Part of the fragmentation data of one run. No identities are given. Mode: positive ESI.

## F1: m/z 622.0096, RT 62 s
n;m/z;rel_int
1;331.958;30.8
2;351.967;15.1
3;393.972;24.2
4;413.980;21.4
5;415.974;17.9
6;455.987;15.2
7;475.993;23.8
8;477.989;48.1
9;540.008;100.0
10;558.013;45.0

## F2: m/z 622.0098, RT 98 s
n;m/z;rel_int
1;331.961;21.5
2;393.977;22.7
3;413.978;17.2
4;415.969;16.1
5;455.992;24.8
6;475.994;24.8
7;477.987;49.5
8;540.008;100.0
9;541.014;15.7
10;558.019;30.4

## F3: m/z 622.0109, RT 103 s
n;m/z;rel_int
1;289.945;11.5
2;351.969;12.2
3;393.973;24.7
4;413.982;13.9
5;415.977;11.2
6;455.984;17.8
7;475.994;24.8
8;477.988;45.9
9;540.005;100.0
10;558.017;30.2

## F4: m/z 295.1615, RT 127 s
n;m/z;rel_int
1;91.064;29.7
2;107.058;7.1
3;119.059;29.1
4;136.085;100.0
5;137.090;4.6

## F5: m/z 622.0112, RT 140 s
n;m/z;rel_int
1;269.944;17.7
2;289.945;16.4
3;331.961;17.9
4;393.974;37.7
5;415.976;22.9
6;455.982;18.4
7;475.995;26.7
8;477.987;26.7
9;540.007;100.0
10;558.018;30.6

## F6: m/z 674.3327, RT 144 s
n;m/z;rel_int
1;147.086;6.4
2;227.108;4.0
3;233.135;16.2
4;244.136;100.0
5;245.139;10.3
6;261.131;7.7
7;407.195;4.5
8;504.245;7.0

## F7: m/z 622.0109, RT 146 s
n;m/z;rel_int
1;290.938;12.9
2;331.957;18.6
3;393.974;27.7
4;413.978;14.0
5;455.987;20.7
6;476.001;28.6
7;477.989;29.4
8;540.006;100.0
9;541.008;12.7
10;558.019;28.2

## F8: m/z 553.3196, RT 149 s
n;m/z;rel_int
1;147.086;8.8
2;183.157;6.7
3;211.152;17.9
4;227.110;5.2
5;244.137;100.0
6;245.139;10.9

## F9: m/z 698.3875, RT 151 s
n;m/z;rel_int
1;183.157;32.0
2;211.152;44.1
3;217.126;64.1
4;268.172;21.9
5;294.187;21.7
6;312.198;100.0
7;313.198;16.3
8;318.170;42.3
9;383.234;17.5
10;528.302;29.1

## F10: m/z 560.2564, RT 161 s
n;m/z;rel_int
1;120.092;6.6
2;141.111;10.8
3;169.106;17.3
4;217.138;8.0
5;245.121;100.0
6;246.124;10.2
7;298.161;5.0
8;316.170;5.9
9;392.186;6.0

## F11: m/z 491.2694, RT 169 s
n;m/z;rel_int
1;136.086;29.6
2;183.157;12.2
3;211.151;9.0
4;229.162;100.0
5;230.165;12.3
6;233.135;14.9
7;235.149;18.7
8;245.136;26.0
9;261.129;8.0
10;279.142;11.4

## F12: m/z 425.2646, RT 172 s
n;m/z;rel_int
1;116.080;5.6
2;169.142;43.9
3;183.157;35.8
4;184.157;4.1
5;197.136;47.2
6;211.152;100.0
7;212.155;12.3
8;215.148;10.5
9;310.215;16.5
10;312.196;7.7

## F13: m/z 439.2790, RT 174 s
n;m/z;rel_int
1;183.157;12.5
2;211.153;10.0
3;229.161;100.0
4;230.164;13.9
5;326.212;55.3
6;327.215;11.7

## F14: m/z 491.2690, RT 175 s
n;m/z;rel_int
1;136.086;31.2
2;229.162;100.0
3;230.164;12.1
4;235.150;15.7
5;245.136;32.4
6;246.138;4.4

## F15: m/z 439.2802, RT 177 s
n;m/z;rel_int
1;183.157;19.2
2;211.152;18.8
3;229.161;100.0
4;230.164;11.5
5;326.212;63.7
6;327.216;12.4

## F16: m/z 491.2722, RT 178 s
n;m/z;rel_int
1;136.085;23.2
2;229.161;100.0
3;230.165;13.2
4;235.151;18.0
5;245.131;4.9

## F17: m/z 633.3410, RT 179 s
n;m/z;rel_int
1;183.158;72.6
2;211.152;92.1
3;242.158;36.4
4;292.134;100.0
5;293.122;94.9
6;310.147;51.3
7;339.206;88.6
8;340.207;24.3
9;452.288;22.4
10;520.277;43.5

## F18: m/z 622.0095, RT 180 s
n;m/z;rel_int
1;289.949;21.2
2;331.957;33.8
3;393.977;24.4
4;413.975;15.9
5;415.980;22.4
6;455.987;26.0
7;475.998;24.2
8;477.993;37.7
9;540.006;100.0
10;558.019;29.4

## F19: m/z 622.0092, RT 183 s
n;m/z;rel_int
1;197.136;20.7
2;331.961;15.6
3;351.964;18.1
4;393.972;26.8
5;415.977;22.0
6;475.993;23.7
7;477.988;46.0
8;540.007;100.0
9;541.010;15.4
10;558.020;37.4

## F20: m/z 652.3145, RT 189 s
n;m/z;rel_int
1;136.087;7.0
2;183.157;12.2
3;211.152;23.1
4;233.136;15.5
5;261.130;8.5
6;279.140;100.0
7;280.143;14.5
8;374.211;6.8
9;442.199;9.3

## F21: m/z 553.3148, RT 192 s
n;m/z;rel_int
1;141.111;6.8
2;195.120;5.4
3;200.148;20.8
4;211.151;6.4
5;228.140;7.5
6;229.160;88.9
7;230.162;12.1
8;247.119;10.4
9;326.211;100.0
10;327.216;16.5

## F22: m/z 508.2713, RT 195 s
n;m/z;rel_int
1;136.086;64.0
2;155.091;45.9
3;183.157;41.9
4;217.140;60.4
5;229.160;75.6
6;240.177;21.9
7;244.171;63.6
8;252.140;47.6
9;337.228;100.0
10;365.222;47.0

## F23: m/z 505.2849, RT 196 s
n;m/z;rel_int
1;136.085;38.8
2;155.091;37.1
3;183.156;29.7
4;217.141;46.1
5;229.162;100.0
6;233.137;24.9
7;244.172;67.5
8;252.140;24.4
9;337.228;92.7
10;365.222;43.6

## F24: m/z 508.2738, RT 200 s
n;m/z;rel_int
1;136.086;31.4
2;155.091;47.1
3;183.157;27.4
4;217.141;56.8
5;233.134;26.7
6;244.172;73.2
7;252.142;36.3
8;261.128;20.8
9;337.227;100.0
10;365.221;43.2

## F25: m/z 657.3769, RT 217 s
n;m/z;rel_int
1;171.158;6.3
2;199.152;12.2
3;263.145;54.7
4;264.148;6.3
5;360.196;100.0
6;361.199;18.8

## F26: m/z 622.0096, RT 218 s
n;m/z;rel_int
1;289.949;17.6
2;318.185;32.1
3;331.957;22.3
4;351.967;20.9
5;393.974;30.2
6;413.978;26.4
7;475.997;28.9
8;477.987;49.5
9;540.008;100.0
10;558.017;35.4

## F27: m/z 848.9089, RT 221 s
n;m/z;rel_int
1;147.083;5.0
2;226.127;5.4
3;244.136;35.4
4;245.137;5.1
5;341.186;100.0
6;342.189;16.3
7;363.179;4.6
8;474.215;9.7
9;530.794;4.7
10;684.349;9.1

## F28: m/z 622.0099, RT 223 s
n;m/z;rel_int
1;233.170;17.7
2;261.165;20.3
3;318.182;27.7
4;393.975;18.3
5;413.979;22.0
6;455.988;18.9
7;475.994;26.5
8;477.988;38.0
9;540.007;100.0
10;558.022;25.3

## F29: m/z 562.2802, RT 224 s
n;m/z;rel_int
1;120.091;20.2
2;169.142;17.6
3;217.140;17.3
4;226.161;43.3
5;263.145;100.0
6;264.150;19.7
7;326.177;28.7
8;355.213;11.9
9;373.223;13.9
10;536.286;19.8

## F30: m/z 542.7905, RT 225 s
n;m/z;rel_int
1;169.142;17.7
2;197.136;22.8
3;230.121;21.0
4;263.145;100.0
5;264.146;15.6
6;296.203;29.5
7;298.180;10.7
8;331.162;9.2
9;360.196;40.6
10;361.199;8.8

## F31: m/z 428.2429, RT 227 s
n;m/z;rel_int
1;169.142;27.6
2;171.121;22.5
3;197.136;38.2
4;199.116;43.5
5;263.145;47.7
6;280.173;23.5
7;296.202;40.0
8;298.182;100.0
9;369.252;20.5
10;397.247;45.4

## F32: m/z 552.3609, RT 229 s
n;m/z;rel_int
1;183.157;20.0
2;211.152;38.3
3;212.154;4.3
4;229.161;100.0
5;230.164;11.5
6;324.233;6.6

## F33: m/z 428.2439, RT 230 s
n;m/z;rel_int
1;169.141;26.2
2;171.123;18.0
3;197.136;34.0
4;199.117;38.6
5;263.145;49.5
6;280.172;27.6
7;296.202;33.5
8;298.183;100.0
9;369.254;20.3
10;397.247;53.7

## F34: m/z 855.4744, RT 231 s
n;m/z;rel_int
1;197.136;7.5
2;263.145;23.4
3;298.181;28.1
4;341.186;9.1
5;360.195;100.0
6;361.197;16.1
7;369.252;7.4
8;397.247;36.1
9;398.247;9.1
10;496.314;21.0

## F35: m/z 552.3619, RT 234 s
n;m/z;rel_int
1;183.157;21.2
2;211.152;34.9
3;212.154;4.5
4;229.162;100.0
5;230.164;12.0
6;306.224;4.3
7;324.233;6.2
8;342.241;4.2

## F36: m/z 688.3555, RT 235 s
n;m/z;rel_int
1;116.080;15.0
2;169.142;89.0
3;197.136;25.9
4;241.089;15.2
5;338.139;100.0
6;339.142;17.0
7;409.210;74.8
8;410.232;12.3
9;437.202;56.4
10;438.208;14.7

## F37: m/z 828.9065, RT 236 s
n;m/z;rel_int
1;226.126;24.2
2;244.136;36.7
3;323.174;9.8
4;341.186;100.0
5;342.187;20.0
6;395.230;13.8
7;406.210;8.3
8;434.204;24.7
9;526.268;12.7
10;673.337;12.2

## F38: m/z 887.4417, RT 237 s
n;m/z;rel_int
1;155.090;26.4
2;233.135;24.5
3;252.138;20.0
4;261.130;18.1
5;263.145;25.8
6;337.227;81.1
7;365.222;92.7
8;366.227;17.4
9;480.282;100.0
10;481.288;22.6

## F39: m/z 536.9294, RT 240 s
n;m/z;rel_int
1;129.111;28.4
2;136.085;18.0
3;169.141;29.2
4;217.140;35.9
5;226.162;54.2
6;240.140;22.5
7;245.135;19.9
8;263.145;100.0
9;264.150;16.4
10;389.201;19.6

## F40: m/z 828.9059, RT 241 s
n;m/z;rel_int
1;209.101;8.7
2;226.127;27.9
3;244.136;50.4
4;323.178;8.9
5;341.187;100.0
6;342.189;20.8
7;395.233;10.5
8;434.206;26.5
9;526.269;12.2
10;673.339;12.4

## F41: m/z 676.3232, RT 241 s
n;m/z;rel_int
1;120.092;7.8
2;181.106;7.7
3;201.112;9.8
4;217.142;9.4
5;226.163;26.5
6;263.145;100.0
7;264.147;14.1
8;326.175;9.4
9;376.174;11.5
10;389.220;10.8

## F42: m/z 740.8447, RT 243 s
n;m/z;rel_int
1;167.091;8.8
2;185.101;9.7
3;209.101;7.6
4;217.142;21.7
5;226.162;28.9
6;233.103;19.2
7;245.136;10.2
8;263.145;100.0
9;264.151;11.5
10;714.386;11.2

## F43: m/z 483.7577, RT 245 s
n;m/z;rel_int
1;169.141;57.5
2;197.136;64.8
3;263.145;100.0
4;264.146;18.3
5;296.204;76.4
6;310.145;35.6
7;360.195;46.9
8;381.216;20.5
9;395.267;33.0
10;409.211;29.6

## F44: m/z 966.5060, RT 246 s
n;m/z;rel_int
1;263.145;18.0
2;310.145;4.2
3;360.197;100.0
4;361.198;15.3
5;381.216;5.6
6;409.211;16.0
7;508.278;17.0
8;509.278;5.0

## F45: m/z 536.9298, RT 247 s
n;m/z;rel_int
1;129.112;35.6
2;136.083;17.6
3;169.142;22.8
4;217.143;28.3
5;226.162;72.4
6;240.141;21.4
7;245.135;25.3
8;263.145;100.0
9;306.223;18.2
10;389.197;35.9

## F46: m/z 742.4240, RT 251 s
n;m/z;rel_int
1;155.091;41.9
2;183.156;54.5
3;211.152;100.0
4;231.176;48.2
5;284.145;34.6
6;302.154;27.5
7;324.232;54.6
8;399.205;32.7
9;441.309;83.0
10;512.285;30.9

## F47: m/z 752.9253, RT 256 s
n;m/z;rel_int
1;211.151;4.6
2;263.145;55.4
3;264.148;7.2
4;308.201;4.1
5;360.195;100.0
6;361.198;18.2

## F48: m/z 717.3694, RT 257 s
n;m/z;rel_int
1;169.142;19.7
2;245.122;100.0
3;310.144;27.3
4;342.186;20.4
5;381.217;33.1
6;409.211;73.4
7;410.213;16.3
8;455.266;20.0
9;508.276;33.2
10;583.324;33.1

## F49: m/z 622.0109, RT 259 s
n;m/z;rel_int
1;289.954;15.1
2;351.966;16.9
3;393.974;27.2
4;413.978;21.8
5;415.976;20.7
6;455.994;19.7
7;475.998;23.9
8;477.986;42.4
9;540.004;100.0
10;558.019;33.5

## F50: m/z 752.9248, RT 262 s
n;m/z;rel_int
1;263.145;54.8
2;264.147;6.0
3;360.195;100.0
4;361.198;18.8
5;638.354;4.9

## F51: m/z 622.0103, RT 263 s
n;m/z;rel_int
1;331.957;32.1
2;351.970;15.6
3;393.970;24.2
4;413.975;21.9
5;415.973;23.4
6;455.991;22.0
7;475.995;17.6
8;477.990;39.1
9;540.008;100.0
10;558.013;38.0

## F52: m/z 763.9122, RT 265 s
n;m/z;rel_int
1;263.146;48.8
2;264.146;8.3
3;308.200;5.3
4;360.195;100.0
5;361.200;21.4
6;638.353;4.0

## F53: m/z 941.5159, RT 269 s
n;m/z;rel_int
1;136.086;32.4
2;169.142;14.5
3;181.105;21.3
4;197.135;15.2
5;211.152;16.4
6;231.177;15.9
7;292.135;100.0
8;421.175;61.9
9;422.178;20.0
10;441.311;32.1

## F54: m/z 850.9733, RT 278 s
n;m/z;rel_int
1;169.142;38.5
2;211.152;18.8
3;231.178;36.6
4;324.233;14.6
5;338.139;48.2
6;409.211;53.3
7;437.206;100.0
8;438.207;20.6
9;441.308;29.5
10;550.289;22.1

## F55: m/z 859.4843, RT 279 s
n;m/z;rel_int
1;169.142;52.3
2;183.157;21.3
3;211.152;23.1
4;231.177;60.5
5;338.139;45.1
6;409.211;60.5
7;437.206;100.0
8;438.209;24.8
9;441.310;40.4
10;550.288;29.0

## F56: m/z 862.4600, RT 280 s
n;m/z;rel_int
1;169.141;41.8
2;183.156;19.1
3;211.152;23.6
4;231.178;49.1
5;338.139;48.1
6;409.211;55.2
7;437.206;100.0
8;438.209;26.6
9;441.308;36.1
10;550.287;26.0

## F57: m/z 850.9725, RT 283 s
n;m/z;rel_int
1;169.141;41.5
2;211.152;27.7
3;231.177;53.7
4;324.232;17.4
5;338.138;70.3
6;409.208;58.5
7;437.204;100.0
8;438.206;23.8
9;441.309;36.4
10;550.287;22.6

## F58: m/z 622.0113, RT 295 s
n;m/z;rel_int
1;331.959;18.8
2;351.965;14.2
3;393.972;26.9
4;413.979;17.4
5;455.987;15.1
6;475.992;24.4
7;477.989;38.6
8;540.006;100.0
9;541.007;13.6
10;558.019;27.1

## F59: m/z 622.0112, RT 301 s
n;m/z;rel_int
1;290.935;14.0
2;331.959;20.4
3;393.972;28.5
4;413.973;19.2
5;415.971;14.3
6;455.989;23.6
7;475.995;32.3
8;477.986;50.0
9;540.005;100.0
10;558.018;39.3

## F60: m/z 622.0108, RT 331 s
n;m/z;rel_int
1;289.952;13.9
2;331.958;22.5
3;393.975;26.6
4;413.976;21.2
5;415.971;16.6
6;455.991;19.9
7;475.995;22.3
8;477.988;37.4
9;540.009;100.0
10;558.016;33.0

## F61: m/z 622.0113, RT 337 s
n;m/z;rel_int
1;331.958;21.8
2;351.961;19.3
3;393.976;32.2
4;413.977;17.7
5;415.973;19.1
6;455.987;25.6
7;475.989;25.1
8;477.989;36.4
9;540.006;100.0
10;558.018;30.7

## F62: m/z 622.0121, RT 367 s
n;m/z;rel_int
1;269.943;14.9
2;331.958;26.4
3;393.973;21.9
4;413.981;14.5
5;415.974;14.5
6;455.989;25.4
7;475.998;30.9
8;477.988;47.9
9;540.004;100.0
10;558.016;23.3

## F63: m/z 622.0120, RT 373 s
n;m/z;rel_int
1;331.956;22.0
2;351.959;17.1
3;393.968;31.0
4;413.980;12.6
5;415.975;16.9
6;455.988;21.5
7;475.997;20.6
8;477.989;36.8
9;540.008;100.0
10;558.013;39.1

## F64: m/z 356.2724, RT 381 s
n;m/z;rel_int
1;96.091;9.8
2;98.071;5.6
3;124.083;4.8
4;142.095;24.7
5;143.101;4.2
6;310.280;100.0
7;311.284;21.3

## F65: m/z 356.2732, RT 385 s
n;m/z;rel_int
1;96.090;6.8
2;142.095;26.4
3;310.279;100.0
4;311.283;18.9

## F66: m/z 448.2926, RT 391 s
n;m/z;rel_int
1;107.060;5.2
2;135.076;4.3
3;188.118;4.1
4;216.111;12.4
5;234.118;38.2
6;235.122;9.6
7;262.115;12.7
8;402.301;100.0
9;403.304;27.6

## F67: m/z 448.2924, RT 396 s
n;m/z;rel_int
1;107.059;5.5
2;135.079;6.1
3;188.115;6.9
4;216.112;13.0
5;234.119;42.6
6;235.121;8.9
7;262.115;15.1
8;280.119;6.4
9;402.302;100.0
10;403.303;28.5

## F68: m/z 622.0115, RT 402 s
n;m/z;rel_int
1;269.940;15.7
2;331.961;23.3
3;351.965;17.0
4;393.972;24.3
5;415.977;20.4
6;455.989;26.3
7;475.994;33.7
8;477.989;46.3
9;540.007;100.0
10;558.016;40.7

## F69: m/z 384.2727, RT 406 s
n;m/z;rel_int
1;124.123;12.9
2;152.115;11.3
3;168.109;5.4
4;170.125;49.8
5;171.126;6.1
6;198.117;8.9
7;336.291;8.6
8;338.308;100.0
9;339.312;29.2

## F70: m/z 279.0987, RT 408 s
n;m/z;rel_int
1;152.070;22.7
2;165.078;27.0
3;167.095;100.0
4;177.079;46.4
5;178.085;74.1
6;179.091;27.4
7;194.079;19.2
8;195.089;61.9
9;205.081;19.9
10;223.082;24.5

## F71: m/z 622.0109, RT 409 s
n;m/z;rel_int
1;289.950;24.6
2;331.956;25.4
3;393.975;42.7
4;413.977;29.2
5;415.978;20.7
6;455.991;29.0
7;475.994;24.5
8;477.989;54.2
9;540.008;100.0
10;558.017;36.1

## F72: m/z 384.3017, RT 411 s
n;m/z;rel_int
1;124.123;15.2
2;152.115;10.6
3;170.125;23.5
4;198.121;11.8
5;216.130;4.9
6;338.309;100.0
7;339.313;32.2

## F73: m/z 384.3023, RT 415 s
n;m/z;rel_int
1;124.121;10.2
2;133.075;31.5
3;152.116;11.1
4;170.126;25.3
5;198.119;15.3
6;338.310;100.0
7;339.312;30.0

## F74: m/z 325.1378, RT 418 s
n;m/z;rel_int
1;165.079;18.8
2;167.094;100.0
3;177.077;35.5
4;178.085;59.4
5;179.092;42.8
6;194.079;20.6
7;195.088;83.9
8;205.075;62.4
9;223.083;80.3
10;233.068;27.2

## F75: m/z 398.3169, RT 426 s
n;m/z;rel_int
1;98.071;5.5
2;138.138;10.1
3;166.132;6.4
4;184.141;34.4
5;212.136;6.0
6;230.146;4.9
7;352.325;100.0
8;353.330;23.5

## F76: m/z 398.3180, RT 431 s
n;m/z;rel_int
1;128.081;4.6
2;138.137;9.4
3;166.131;4.2
4;184.141;24.2
5;230.145;4.5
6;352.325;100.0
7;353.328;20.1

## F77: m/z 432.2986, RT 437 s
n;m/z;rel_int
1;172.120;11.9
2;200.114;14.4
3;201.117;4.0
4;218.125;58.3
5;219.128;7.4
6;246.119;11.1
7;264.129;5.4
8;386.309;100.0
9;387.310;28.9

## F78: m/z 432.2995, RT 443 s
n;m/z;rel_int
1;172.120;12.9
2;200.115;16.7
3;218.125;58.4
4;219.127;7.1
5;246.120;11.0
6;386.309;100.0
7;387.311;29.7

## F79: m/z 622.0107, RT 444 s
n;m/z;rel_int
1;329.961;13.2
2;331.957;24.4
3;393.972;21.0
4;413.978;18.8
5;415.974;17.7
6;455.991;23.9
7;475.993;23.3
8;477.988;35.0
9;540.004;100.0
10;558.014;27.1

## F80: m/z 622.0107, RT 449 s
n;m/z;rel_int
1;331.961;14.5
2;351.968;13.3
3;393.974;23.9
4;413.979;16.4
5;455.988;21.4
6;475.995;19.2
7;477.988;40.6
8;540.005;100.0
9;541.013;11.9
10;558.018;32.3

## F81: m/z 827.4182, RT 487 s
n;m/z;rel_int
1;365.197;11.8
2;425.217;100.0
3;426.218;19.8

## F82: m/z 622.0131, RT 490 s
n;m/z;rel_int
1;309.953;16.7
2;331.956;32.1
3;393.974;30.2
4;413.971;18.9
5;415.974;27.8
6;475.997;36.3
7;477.983;54.1
8;540.008;100.0
9;541.008;18.8
10;558.018;42.7

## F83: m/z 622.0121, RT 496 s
n;m/z;rel_int
1;331.960;17.8
2;393.970;25.4
3;413.978;16.3
4;415.973;20.0
5;455.990;23.0
6;475.997;23.0
7;477.989;28.2
8;540.004;100.0
9;541.006;16.5
10;558.016;26.8

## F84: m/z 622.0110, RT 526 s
n;m/z;rel_int
1;289.950;16.9
2;290.929;16.2
3;351.970;16.7
4;393.970;34.5
5;415.978;20.6
6;455.988;29.3
7;475.995;29.3
8;477.991;34.6
9;540.007;100.0
10;558.017;48.4

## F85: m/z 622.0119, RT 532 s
n;m/z;rel_int
1;269.942;15.9
2;393.975;21.9
3;413.980;14.5
4;415.970;16.2
5;455.989;22.2
6;475.990;24.2
7;477.994;41.9
8;540.004;100.0
9;541.012;13.7
10;558.020;29.4

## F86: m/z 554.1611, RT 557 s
n;m/z;rel_int
1;207.040;22.3
2;223.070;58.0
3;225.051;70.1
4;267.004;35.4
5;281.057;40.0
6;285.014;47.2
7;299.066;56.1
8;355.073;100.0
9;356.074;32.0
10;357.072;15.2

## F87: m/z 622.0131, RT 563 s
n;m/z;rel_int
1;269.942;21.9
2;289.946;28.2
3;393.974;32.8
4;413.976;23.4
5;455.987;29.8
6;457.980;25.0
7;475.995;43.1
8;477.993;28.5
9;540.008;100.0
10;558.015;42.5

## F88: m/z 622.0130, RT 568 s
n;m/z;rel_int
1;331.956;34.5
2;393.973;36.4
3;413.982;15.8
4;415.972;16.5
5;455.985;18.2
6;475.999;33.2
7;477.987;41.9
8;540.009;100.0
9;540.999;17.5
10;558.016;34.0

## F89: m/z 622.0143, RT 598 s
n;m/z;rel_int
1;269.944;18.1
2;393.971;18.5
3;413.984;15.5
4;455.986;11.5
5;475.992;22.9
6;477.988;33.0
7;540.009;72.2
8;558.016;24.7
9;619.094;100.0
10;620.094;80.1

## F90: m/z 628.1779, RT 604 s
n;m/z;rel_int
1;223.069;41.8
2;225.050;24.8
3;267.004;25.6
4;281.058;25.8
5;285.014;36.9
6;299.064;45.3
7;355.073;100.0
8;356.072;36.8
9;357.069;20.8
10;359.030;18.8

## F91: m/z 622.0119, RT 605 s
n;m/z;rel_int
1;289.952;19.2
2;331.957;22.5
3;393.972;37.9
4;413.981;16.8
5;455.989;22.2
6;475.995;34.9
7;477.985;50.8
8;540.005;100.0
9;541.011;21.0
10;558.017;26.8

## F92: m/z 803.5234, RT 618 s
n;m/z;rel_int
1;301.146;14.0
2;413.270;100.0
3;414.270;20.4

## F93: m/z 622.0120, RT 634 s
n;m/z;rel_int
1;289.948;16.8
2;331.954;30.3
3;393.969;45.1
4;415.976;18.4
5;455.987;22.5
6;475.996;42.5
7;477.990;39.6
8;540.004;100.0
9;558.020;26.8

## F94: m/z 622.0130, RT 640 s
n;m/z;rel_int
1;289.953;15.1
2;331.954;19.7
3;393.975;22.9
4;415.970;20.0
5;455.986;18.9
6;475.990;33.1
7;477.989;37.3
8;540.005;100.0
9;541.005;16.5
10;558.017;36.1

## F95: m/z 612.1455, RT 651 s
n;m/z;rel_int
1;207.039;24.1
2;223.070;60.9
3;225.050;71.5
4;281.056;67.5
5;282.055;16.0
6;285.013;19.8
7;299.065;100.0
8;300.067;30.0
9;355.072;83.3
10;356.072;25.5

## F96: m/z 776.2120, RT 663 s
n;m/z;rel_int
1;223.071;23.7
2;225.050;17.2
3;267.005;18.4
4;281.057;25.1
5;285.014;26.2
6;299.066;35.2
7;341.021;17.3
8;355.073;100.0
9;356.073;29.0
10;359.032;35.6

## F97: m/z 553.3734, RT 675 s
n;m/z;rel_int
1;263.204;7.4
2;313.185;100.0
3;314.188;15.5
4;315.183;4.5

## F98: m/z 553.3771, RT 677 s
n;m/z;rel_int
1;263.204;6.0
2;313.184;100.0
3;314.187;16.4
4;315.181;4.4

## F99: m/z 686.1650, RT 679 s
n;m/z;rel_int
1;223.070;51.1
2;225.051;44.5
3;281.057;48.9
4;285.014;22.4
5;299.066;69.5
6;300.068;19.7
7;355.072;100.0
8;356.073;31.2
9;357.070;16.8
10;429.090;15.2

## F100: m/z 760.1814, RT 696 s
n;m/z;rel_int
1;223.071;66.5
2;225.052;39.4
3;267.005;21.4
4;281.056;43.6
5;285.015;34.4
6;299.066;61.5
7;355.074;100.0
8;356.073;42.3
9;357.071;20.5
10;359.033;22.1

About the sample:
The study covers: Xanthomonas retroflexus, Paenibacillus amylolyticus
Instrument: microTOF LC
Medium: 50% tryptic soy agar
Time: 48 h
Extract: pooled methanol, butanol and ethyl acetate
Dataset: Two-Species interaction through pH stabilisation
